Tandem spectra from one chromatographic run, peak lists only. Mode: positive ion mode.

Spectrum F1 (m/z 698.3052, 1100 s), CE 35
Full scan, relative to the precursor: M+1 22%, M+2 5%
311.1412 ... 18%; 314.2849 ... 59%; 369.1573 ... 37%; 489.0488 ... 17%; 515.9655 ... 34%; 517.3453 ... 28%;
553.5704 ... 75%; 566.9526 ... 44%; 621.7170 ... 100%; 635.9622 ... 40%; 668.7529 ... 32%; 680.0231 ... 45%

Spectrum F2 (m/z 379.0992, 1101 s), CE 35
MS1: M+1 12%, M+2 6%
162.9907 ... 45%; 182.1610 ... 50%; 230.8459 ... 31%; 238.2218 ... 32%; 241.0859 ... 37%; 243.1641 ... 49%;
247.1162 ... 97%; 267.2624 ... 34%; 271.1871 ... 22%; 275.1876 ... 75%; 276.0063 ... 36%; 277.0930 ... 24%;
313.0803 ... 100%; 313.8296 ... 36%; 317.0385 ... 33%; 331.0886 ... 29%; 333.2492 ... 45%; 334.2021 ... 33%;
343.2582 ... 29%; 350.9532 ... 41%; 360.0695 ... 85%; 361.0826 ... 95%

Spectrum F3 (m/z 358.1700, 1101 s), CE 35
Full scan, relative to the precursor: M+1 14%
114.9313 ... 9%; 178.9647 ... 4%; 208.7912 ... 15%; 226.1040 ... 4%; 258.1558 ... 9%; 258.9257 ... 30%;
294.3488 ... 25%; 294.9650 ... 100%; 339.3888 ... 4%

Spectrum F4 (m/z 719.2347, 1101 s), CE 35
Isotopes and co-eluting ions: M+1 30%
301.0073 ... 9%; 330.7334 ... 33%; 354.1566 ... 18%; 362.9041 ... 53%; 436.4377 ... 36%; 466.1674 ... 23%;
466.9984 ... 58%; 542.9777 ... 37%; 553.0547 ... 48%; 587.2060 ... 30%; 614.6742 ... 38%; 615.2803 ... 29%;
629.2780 ... 100%; 683.0449 ... 13%; 700.4538 ... 94%

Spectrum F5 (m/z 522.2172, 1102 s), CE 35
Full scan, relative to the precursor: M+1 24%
165.0348 ... 16%; 182.0133 ... 100%; 313.9862 ... 4%

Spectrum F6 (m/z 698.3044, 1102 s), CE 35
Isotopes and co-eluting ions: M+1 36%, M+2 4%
564.0397 ... 100%; 564.7892 ... 64%; 600.0901 ... 50%; 628.3843 ... 30%; 651.9942 ... 60%; 655.8391 ... 29%;
659.7839 ... 14%; 661.8837 ... 18%; 671.1160 ... 90%; 680.2632 ... 23%

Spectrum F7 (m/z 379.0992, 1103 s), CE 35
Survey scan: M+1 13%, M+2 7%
180.9249 ... 28%; 186.9786 ... 10%; 192.9645 ... 39%; 199.2174 ... 12%; 231.1082 ... 48%; 234.8405 ... 16%;
243.0196 ... 10%; 247.1741 ... 69%; 251.0620 ... 24%; 276.9967 ... 32%; 289.1743 ... 25%; 290.7459 ... 26%;
303.3196 ... 9%; 318.9836 ... 39%; 333.2553 ... 12%; 334.0421 ... 20%; 343.2670 ... 14%; 347.0399 ... 13%;
349.2146 ... 20%; 355.8810 ... 12%; 360.9139 ... 100%; 361.9594 ... 10%

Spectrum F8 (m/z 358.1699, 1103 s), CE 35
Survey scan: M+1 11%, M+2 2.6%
114.9978 ... 6%; 178.8671 ... 3%; 208.9113 ... 12%; 258.1741 ... 6%; 258.8892 ... 33%; 294.2539 ... 16%;
294.9478 ... 100%; 340.1062 ... 13%; 340.8337 ... 46%

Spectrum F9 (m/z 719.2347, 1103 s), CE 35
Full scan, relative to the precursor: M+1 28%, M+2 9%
307.1647 ... 23%; 395.0302 ... 18%; 424.8434 ... 32%; 457.0563 ... 12%; 465.0518 ... 33%; 475.1989 ... 47%;
513.1993 ... 38%; 527.2924 ... 26%; 549.9608 ... 21%; 552.8959 ... 25%; 585.2752 ... 31%; 587.0314 ... 52%;
621.0253 ... 13%; 672.3027 ... 29%; 700.7363 ... 15%; 702.5237 ... 100%

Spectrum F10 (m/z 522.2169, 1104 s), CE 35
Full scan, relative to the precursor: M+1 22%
165.0555 ... 12%; 182.0421 ... 100%

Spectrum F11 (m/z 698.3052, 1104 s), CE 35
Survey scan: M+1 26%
295.1901 ... 19%; 368.9762 ... 100%; 389.0648 ... 19%; 460.4031 ... 67%; 489.9524 ... 56%; 514.3702 ... 16%;
556.3051 ... 46%; 607.9038 ... 21%; 616.8034 ... 35%; 652.1169 ... 59%; 658.9180 ... 19%; 662.0208 ... 89%;
680.0480 ... 92%

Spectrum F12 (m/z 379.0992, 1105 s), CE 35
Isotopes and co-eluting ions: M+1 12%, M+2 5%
129.9086 ... 14%; 181.0581 ... 39%; 181.9654 ... 15%; 230.9112 ... 29%; 247.0983 ... 39%; 254.9018 ... 15%;
258.8297 ... 35%; 262.9582 ... 46%; 263.8907 ... 23%; 287.9380 ... 11%; 289.1519 ... 33%; 291.2270 ... 29%;
292.2259 ... 18%; 299.0182 ... 11%; 318.8290 ... 28%; 333.2122 ... 31%; 334.3436 ... 70%; 343.2858 ... 28%;
348.9209 ... 20%; 358.6928 ... 13%; 360.2655 ... 41%; 361.1626 ... 100%

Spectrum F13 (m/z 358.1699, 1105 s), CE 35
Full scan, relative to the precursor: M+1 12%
114.9998 ... 6%; 208.8523 ... 14%; 258.1140 ... 11%; 258.8339 ... 35%; 294.3336 ... 28%; 294.9595 ... 100%;
339.1613 ... 4%

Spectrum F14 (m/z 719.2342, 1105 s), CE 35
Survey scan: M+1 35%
377.2567 ... 41%; 378.1946 ... 23%; 378.9975 ... 23%; 395.2052 ... 38%; 396.7889 ... 39%; 422.9630 ... 10%;
527.0833 ... 28%; 557.5349 ... 8%; 585.1899 ... 100%; 587.2772 ... 71%; 613.2191 ... 17%; 639.2121 ... 11%;
654.7859 ... 8%; 675.6546 ... 12%; 701.1990 ... 31%

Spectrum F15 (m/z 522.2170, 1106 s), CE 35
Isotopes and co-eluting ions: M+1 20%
165.0251 ... 15%; 181.9936 ... 100%

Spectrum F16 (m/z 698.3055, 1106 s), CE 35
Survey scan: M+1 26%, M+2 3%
325.1567 ... 19%; 371.1998 ... 7%; 411.1508 ... 7%; 518.5671 ... 52%; 524.3147 ... 11%; 527.8004 ... 45%;
546.2982 ... 32%; 564.1473 ... 39%; 577.3542 ... 15%; 582.0451 ... 25%; 617.4952 ... 100%; 652.1237 ... 42%;
680.1614 ... 14%

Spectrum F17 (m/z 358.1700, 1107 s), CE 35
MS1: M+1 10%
114.9923 ... 8%; 178.8974 ... 4%; 208.8807 ... 12%; 258.0208 ... 7%; 258.9160 ... 36%; 294.3478 ... 23%;
294.9617 ... 100%; 339.8589 ... 10%; 340.7100 ... 50%

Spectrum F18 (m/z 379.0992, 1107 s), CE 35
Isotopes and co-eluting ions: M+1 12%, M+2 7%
181.0440 ... 16%; 230.9511 ... 21%; 243.0742 ... 11%; 247.2199 ... 55%; 260.1798 ... 12%; 273.1512 ... 17%;
274.7261 ... 92%; 289.0222 ... 43%; 290.8073 ... 69%; 313.1842 ... 15%; 319.1301 ... 48%; 320.8564 ... 14%;
329.9725 ... 21%; 330.8870 ... 12%; 331.9534 ... 19%; 333.1999 ... 66%; 338.0077 ... 14%; 341.9956 ... 19%;
343.2516 ... 11%; 349.1501 ... 28%; 359.8021 ... 12%; 360.7534 ... 100%

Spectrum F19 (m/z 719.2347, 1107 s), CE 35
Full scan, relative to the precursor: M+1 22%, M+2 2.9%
259.2998 ... 35%; 308.1364 ... 20%; 395.2015 ... 31%; 439.0673 ... 52%; 548.6663 ... 51%; 565.6774 ... 32%;
585.0451 ... 12%; 587.2263 ... 15%; 615.0833 ... 45%; 643.3093 ... 24%; 652.0958 ... 59%; 701.7919 ... 100%

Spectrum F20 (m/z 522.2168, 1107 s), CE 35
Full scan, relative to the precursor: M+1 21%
164.9585 ... 16%; 182.0504 ... 100%

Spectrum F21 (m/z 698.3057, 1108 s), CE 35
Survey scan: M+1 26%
325.2262 ... 58%; 415.0924 ... 73%; 418.0502 ... 58%; 460.1342 ... 12%; 547.1441 ... 28%; 565.7390 ... 24%;
597.0787 ... 42%; 609.1776 ... 40%; 631.3670 ... 100%; 651.4676 ... 15%; 652.0847 ... 42%; 661.0246 ... 31%

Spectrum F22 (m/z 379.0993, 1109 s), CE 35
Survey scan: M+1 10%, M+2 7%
180.9366 ... 94%; 182.1516 ... 38%; 199.1141 ... 26%; 200.9901 ... 37%; 216.0134 ... 36%; 217.1320 ... 69%;
231.0582 ... 27%; 235.1841 ... 32%; 247.0830 ... 84%; 258.2357 ... 25%; 259.1353 ... 36%; 276.9602 ... 78%;
280.2498 ... 46%; 289.3538 ... 100%; 295.1975 ... 24%; 313.0112 ... 64%; 319.1503 ... 67%; 343.0650 ... 23%;
351.0734 ... 26%; 359.3753 ... 60%; 360.6656 ... 76%; 361.3542 ... 97%

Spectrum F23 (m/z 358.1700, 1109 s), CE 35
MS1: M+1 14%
114.9632 ... 7%; 150.0621 ... 3%; 178.8048 ... 3%; 208.8687 ... 12%; 226.0650 ... 3%; 240.8938 ... 3%;
258.0635 ... 7%; 258.8181 ... 33%; 294.2649 ... 15%; 295.0124 ... 100%

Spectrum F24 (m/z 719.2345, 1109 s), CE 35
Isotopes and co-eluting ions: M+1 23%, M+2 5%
365.1769 ... 21%; 378.9048 ... 44%; 394.9481 ... 50%; 411.2724 ... 16%; 495.0858 ... 18%; 537.1926 ... 21%;
554.8324 ... 15%; 585.4089 ... 24%; 615.0400 ... 11%; 655.6092 ... 7%; 673.7230 ... 9%; 675.1361 ... 100%

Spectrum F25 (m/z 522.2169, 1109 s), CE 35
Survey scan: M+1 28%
164.9597 ... 15%; 182.0994 ... 100%

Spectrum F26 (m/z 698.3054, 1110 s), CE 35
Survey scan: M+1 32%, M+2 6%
233.2018 ... 26%; 416.1137 ... 25%; 522.1452 ... 24%; 541.4953 ... 31%; 564.7232 ... 31%; 577.9747 ... 23%;
592.1523 ... 33%; 600.2257 ... 28%; 609.5114 ... 100%; 652.0554 ... 26%; 653.7483 ... 13%; 655.0754 ... 30%;
670.8522 ... 87%; 680.5782 ... 64%

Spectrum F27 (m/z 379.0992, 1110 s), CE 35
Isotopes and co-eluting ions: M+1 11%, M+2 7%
138.0858 ... 18%; 149.1808 ... 19%; 180.9488 ... 36%; 220.1138 ... 22%; 230.1044 ... 11%; 232.9750 ... 10%;
245.2440 ... 11%; 247.0210 ... 26%; 252.1438 ... 37%; 255.2883 ... 23%; 262.9774 ... 35%; 274.2346 ... 22%;
275.3189 ... 11%; 277.0977 ... 74%; 290.1841 ... 61%; 313.0129 ... 28%; 319.0464 ... 49%; 322.3803 ... 22%;
329.9505 ... 24%; 333.1878 ... 15%; 334.2973 ... 54%; 360.9881 ... 100%

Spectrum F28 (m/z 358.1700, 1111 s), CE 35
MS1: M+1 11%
114.9764 ... 8%; 208.9801 ... 13%; 226.0430 ... 3%; 257.9141 ... 4%; 258.7700 ... 37%; 294.2317 ... 19%;
294.9420 ... 100%; 339.6575 ... 8%; 340.7960 ... 54%

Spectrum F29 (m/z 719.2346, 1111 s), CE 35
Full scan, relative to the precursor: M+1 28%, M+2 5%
395.1442 ... 27%; 423.2463 ... 22%; 464.9797 ... 100%; 467.2128 ... 57%; 490.4152 ... 10%; 509.4874 ... 20%;
557.0634 ... 89%; 585.2618 ... 39%; 586.9004 ... 22%; 589.3123 ... 57%; 668.5762 ... 64%; 700.0307 ... 80%;
702.5723 ... 42%

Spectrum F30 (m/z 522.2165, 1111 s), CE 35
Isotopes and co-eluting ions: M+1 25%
165.0338 ... 15%; 181.9887 ... 100%

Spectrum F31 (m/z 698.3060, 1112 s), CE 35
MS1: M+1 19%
294.9691 ... 15%; 372.0243 ... 63%; 521.9092 ... 63%; 539.0799 ... 21%; 540.6982 ... 16%; 563.8730 ... 100%;
567.0589 ... 48%; 651.7499 ... 80%; 680.3011 ... 48%

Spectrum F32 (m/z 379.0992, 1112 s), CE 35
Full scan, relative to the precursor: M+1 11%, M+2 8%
138.0172 ... 13%; 181.1982 ... 26%; 203.1012 ... 18%; 217.0518 ... 39%; 231.2877 ... 11%; 241.2560 ... 29%;
245.2673 ... 11%; 247.1352 ... 100%; 253.0383 ... 25%; 256.9990 ... 41%; 264.9891 ... 27%; 276.0375 ... 11%;
289.2395 ... 32%; 291.0061 ... 16%; 312.9838 ... 21%; 317.1812 ... 27%; 330.7628 ... 31%; 333.3168 ... 94%;
348.7899 ... 28%; 355.7703 ... 21%; 361.1371 ... 97%; 363.0201 ... 18%

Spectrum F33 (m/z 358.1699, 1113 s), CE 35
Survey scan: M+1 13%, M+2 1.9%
114.9971 ... 7%; 178.8932 ... 4%; 208.8961 ... 15%; 225.9520 ... 3%; 257.8763 ... 6%; 258.8541 ... 37%;
294.2874 ... 17%; 294.9499 ... 100%; 339.3412 ... 4%

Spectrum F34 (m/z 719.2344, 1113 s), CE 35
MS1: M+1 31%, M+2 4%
229.9971 ... 5%; 343.1064 ... 10%; 394.8787 ... 6%; 412.6873 ... 16%; 538.8560 ... 20%; 542.9416 ... 39%;
553.3762 ... 14%; 557.5071 ... 20%; 585.2874 ... 100%; 590.2928 ... 12%; 658.2804 ... 16%

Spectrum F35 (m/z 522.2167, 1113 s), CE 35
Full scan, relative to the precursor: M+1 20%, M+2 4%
164.9862 ... 14%; 182.0406 ... 100%; 314.1565 ... 4%

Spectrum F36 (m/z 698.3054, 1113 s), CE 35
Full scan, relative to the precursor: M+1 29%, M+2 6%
371.8700 ... 12%; 505.5237 ... 82%; 514.1262 ... 100%; 523.3087 ... 27%; 537.3351 ... 15%; 557.9996 ... 15%;
560.2968 ... 52%; 564.1893 ... 46%; 608.2388 ... 18%; 631.0740 ... 53%; 634.0233 ... 11%; 652.2868 ... 69%;
661.9728 ... 15%

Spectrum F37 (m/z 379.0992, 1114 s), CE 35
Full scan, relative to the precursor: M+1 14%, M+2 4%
181.0959 ... 24%; 198.8713 ... 28%; 201.1786 ... 29%; 230.2223 ... 29%; 231.0679 ... 46%; 247.0656 ... 50%;
251.0532 ... 24%; 264.7261 ... 32%; 274.9030 ... 41%; 275.9082 ... 32%; 290.2144 ... 20%; 301.0464 ... 27%;
312.9701 ... 49%; 315.2192 ... 19%; 330.6580 ... 22%; 333.0993 ... 30%; 337.3108 ... 35%; 338.3497 ... 45%;
343.1906 ... 42%; 351.1699 ... 37%; 361.0410 ... 100%; 364.0341 ... 37%

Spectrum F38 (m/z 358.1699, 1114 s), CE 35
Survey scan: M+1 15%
114.8787 ... 8%; 178.9794 ... 4%; 208.8772 ... 14%; 258.1215 ... 10%; 258.8263 ... 34%; 294.2551 ... 22%;
294.9585 ... 100%; 340.6852 ... 57%

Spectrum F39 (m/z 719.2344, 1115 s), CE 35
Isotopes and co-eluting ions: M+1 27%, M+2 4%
379.1232 ... 16%; 395.8687 ... 100%; 436.8546 ... 8%; 468.4619 ... 8%; 510.8284 ... 25%; 539.3184 ... 13%;
548.1910 ... 39%

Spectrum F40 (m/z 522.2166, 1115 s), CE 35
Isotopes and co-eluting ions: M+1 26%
165.0255 ... 18%; 181.9786 ... 100%; 314.1218 ... 4%

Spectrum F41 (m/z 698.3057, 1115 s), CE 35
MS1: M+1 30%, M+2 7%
483.3622 ... 27%; 532.9248 ... 34%; 536.4209 ... 77%; 544.5715 ... 77%; 564.0584 ... 15%; 566.1652 ... 60%;
609.0612 ... 100%; 652.2042 ... 25%

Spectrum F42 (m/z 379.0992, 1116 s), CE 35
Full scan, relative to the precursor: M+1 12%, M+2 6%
181.0771 ... 72%; 191.0063 ... 17%; 222.8211 ... 24%; 244.7739 ... 34%; 247.0900 ... 50%; 271.7767 ... 14%;
275.8419 ... 15%; 289.0199 ... 52%; 290.9361 ... 30%; 297.7802 ... 18%; 303.3584 ... 63%; 307.2579 ... 21%;
312.9636 ... 37%; 319.0403 ... 88%; 321.2400 ... 39%; 332.0482 ... 42%; 333.2144 ... 79%; 334.3463 ... 17%;
335.0119 ... 18%; 349.3382 ... 28%; 360.3219 ... 100%; 361.0970 ... 37%

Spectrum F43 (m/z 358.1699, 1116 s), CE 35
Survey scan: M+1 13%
114.9341 ... 8%; 162.9293 ... 3%; 178.8314 ... 4%; 208.8595 ... 14%; 258.1029 ... 9%; 258.8549 ... 29%;
294.2350 ... 22%; 294.9824 ... 100%

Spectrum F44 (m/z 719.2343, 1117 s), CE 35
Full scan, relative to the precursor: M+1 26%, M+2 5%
264.9719 ... 38%; 365.1238 ... 48%; 427.0587 ... 51%; 475.3871 ... 41%; 480.9836 ... 100%; 511.0464 ... 44%;
526.9615 ... 25%; 556.9224 ... 91%; 582.9916 ... 48%; 674.1967 ... 67%; 700.8908 ... 55%

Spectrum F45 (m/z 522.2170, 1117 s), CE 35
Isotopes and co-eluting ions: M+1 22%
164.9687 ... 19%; 182.0054 ... 100%; 314.1156 ... 4%

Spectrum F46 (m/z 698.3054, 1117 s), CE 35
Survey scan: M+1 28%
265.1404 ... 20%; 349.3694 ... 23%; 569.4681 ... 60%; 578.9708 ... 79%; 651.3191 ... 100%

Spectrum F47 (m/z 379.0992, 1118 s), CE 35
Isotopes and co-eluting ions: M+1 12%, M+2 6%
168.0551 ... 15%; 181.0299 ... 33%; 182.2160 ... 10%; 200.0882 ... 22%; 200.9705 ... 12%; 242.8852 ... 24%;
247.0379 ... 50%; 263.1965 ... 15%; 276.2989 ... 14%; 281.0926 ... 19%; 289.0460 ... 52%; 291.0970 ... 18%;
298.1528 ... 25%; 301.0818 ... 11%; 314.2247 ... 14%; 316.8979 ... 20%; 319.2144 ... 16%; 321.2104 ... 15%;
333.1047 ... 18%; 334.3586 ... 20%; 360.0068 ... 41%; 361.1586 ... 100%

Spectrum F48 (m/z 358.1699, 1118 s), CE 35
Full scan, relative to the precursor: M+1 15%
114.9996 ... 6%; 208.8506 ... 11%; 257.8385 ... 6%; 258.8303 ... 29%; 294.8213 ... 100%; 339.8065 ... 5%;
340.7478 ... 53%

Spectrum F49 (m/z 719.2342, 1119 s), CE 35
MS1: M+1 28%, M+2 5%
379.0599 ... 36%; 421.1832 ... 100%; 527.1376 ... 85%; 543.0410 ... 18%; 548.7989 ... 92%; 590.8238 ... 61%;
610.9470 ... 12%; 628.8610 ... 82%; 658.2064 ... 68%

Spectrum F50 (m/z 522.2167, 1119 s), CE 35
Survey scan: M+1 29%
165.0617 ... 16%; 182.0059 ... 100%; 314.0900 ... 3%

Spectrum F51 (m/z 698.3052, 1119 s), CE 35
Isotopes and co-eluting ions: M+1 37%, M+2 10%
356.2775 ... 100%; 369.1150 ... 29%; 425.3904 ... 33%; 524.2640 ... 77%; 569.1044 ... 81%; 582.4795 ... 85%;
668.7189 ... 81%; 674.6559 ... 71%

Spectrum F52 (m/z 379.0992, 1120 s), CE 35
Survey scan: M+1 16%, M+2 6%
183.1408 ... 16%; 219.9490 ... 13%; 247.2217 ... 70%; 249.0468 ... 39%; 253.7870 ... 32%; 263.1107 ... 32%;
271.2003 ... 14%; 274.1558 ... 28%; 277.0082 ... 20%; 288.9995 ... 88%; 298.2647 ... 27%; 313.0400 ... 21%;
316.3432 ... 51%; 318.9124 ... 44%; 321.1786 ... 20%; 335.2973 ... 14%; 342.4085 ... 23%; 343.2708 ... 22%;
349.2652 ... 18%; 351.3026 ... 15%; 360.3846 ... 42%; 361.0488 ... 100%

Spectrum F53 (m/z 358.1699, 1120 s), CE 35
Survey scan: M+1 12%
114.9990 ... 7%; 149.9803 ... 3%; 162.8743 ... 3%; 178.8257 ... 3%; 208.8794 ... 20%; 258.2292 ... 9%;
259.0047 ... 30%; 294.3194 ... 30%; 294.9376 ... 100%; 339.1221 ... 3%; 340.7326 ... 68%

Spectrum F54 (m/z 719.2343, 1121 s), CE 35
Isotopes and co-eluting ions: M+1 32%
352.3470 ... 21%; 377.1856 ... 15%; 395.3158 ... 44%; 464.8878 ... 21%; 549.2987 ... 100%; 587.1447 ... 45%;
659.1038 ... 23%; 683.2947 ... 36%; 687.1648 ... 44%; 688.4301 ... 52%; 701.1409 ... 89%; 701.8392 ... 66%

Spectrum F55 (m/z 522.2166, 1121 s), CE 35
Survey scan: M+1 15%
164.9887 ... 15%; 181.9971 ... 100%; 314.0294 ... 4%; 352.3435 ... 3%

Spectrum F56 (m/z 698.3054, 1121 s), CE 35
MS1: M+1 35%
311.1953 ... 15%; 369.2206 ... 10%; 490.0925 ... 13%; 516.2443 ... 25%; 527.5477 ... 100%; 530.4788 ... 29%;
537.9788 ... 13%; 563.8859 ... 46%; 566.1456 ... 9%; 594.8362 ... 25%; 598.2150 ... 37%; 600.2147 ... 18%;
617.0209 ... 70%; 651.6266 ... 34%

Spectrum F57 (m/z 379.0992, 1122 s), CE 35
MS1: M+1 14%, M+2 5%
180.9521 ... 33%; 200.1431 ... 18%; 232.9547 ... 10%; 235.0201 ... 14%; 247.0376 ... 11%; 263.0199 ... 10%;
273.0208 ... 14%; 277.1256 ... 67%; 287.0704 ... 25%; 288.1964 ... 34%; 289.0856 ... 51%; 291.2427 ... 25%;
312.9953 ... 28%; 315.9923 ... 15%; 317.1762 ... 10%; 319.1125 ... 11%; 320.0841 ... 9%; 333.0456 ... 19%;
334.2709 ... 30%; 347.2180 ... 9%; 360.8987 ... 100%; 364.1969 ... 11%

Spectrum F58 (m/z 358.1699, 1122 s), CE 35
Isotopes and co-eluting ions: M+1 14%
114.9794 ... 8%; 150.0594 ... 4%; 162.8462 ... 4%; 208.9928 ... 12%; 257.9922 ... 5%; 258.8732 ... 36%;
294.3394 ... 27%; 294.9568 ... 100%; 339.9763 ... 16%; 340.7666 ... 58%

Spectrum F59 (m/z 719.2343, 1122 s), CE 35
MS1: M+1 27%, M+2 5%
379.1434 ... 4%; 394.8986 ... 4%; 396.8051 ... 7%; 399.3181 ... 9%; 500.7744 ... 5%; 585.2260 ... 16%;
652.0215 ... 100%

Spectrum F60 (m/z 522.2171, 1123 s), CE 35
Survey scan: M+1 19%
165.0551 ... 15%; 182.1101 ... 100%; 314.0920 ... 5%

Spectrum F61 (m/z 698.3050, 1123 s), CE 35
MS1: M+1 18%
295.1687 ... 30%; 330.9058 ... 57%; 356.1000 ... 33%; 475.7964 ... 26%; 489.2736 ... 92%; 492.5869 ... 36%;
527.1031 ... 31%; 528.3227 ... 73%; 529.3537 ... 37%; 553.9857 ... 42%; 564.2521 ... 64%; 576.2162 ... 100%;
608.3242 ... 82%; 637.6729 ... 82%; 653.8185 ... 41%; 656.0366 ... 50%; 679.3566 ... 74%

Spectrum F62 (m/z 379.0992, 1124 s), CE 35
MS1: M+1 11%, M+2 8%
130.0736 ... 18%; 169.1319 ... 14%; 180.9792 ... 37%; 230.9256 ... 21%; 247.1182 ... 76%; 249.1460 ... 28%;
264.9316 ... 17%; 274.1039 ... 16%; 276.9136 ... 20%; 289.0388 ... 68%; 291.1279 ... 23%; 299.1071 ... 16%;
313.2728 ... 23%; 316.1966 ... 22%; 319.0814 ... 37%; 333.0963 ... 53%; 334.0497 ... 20%; 335.1029 ... 22%;
350.1326 ... 22%; 356.4284 ... 14%; 359.8330 ... 23%; 361.1006 ... 100%

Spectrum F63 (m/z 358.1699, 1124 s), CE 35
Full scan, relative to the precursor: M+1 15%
114.9886 ... 7%; 208.8210 ... 12%; 241.0161 ... 4%; 257.9656 ... 3%; 258.7459 ... 34%; 294.1213 ... 16%;
294.9098 ... 100%; 339.7623 ... 12%; 340.7890 ... 49%

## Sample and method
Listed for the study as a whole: Petroselinum crispum, blank sample
Acquired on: LTQ-FT (Thermo Fisher Scientific)
This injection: cultivar: Paramount; tissue: shoot; treatment: cultivation shelf grown
Project: LC-MS analysis of parsley
Accession: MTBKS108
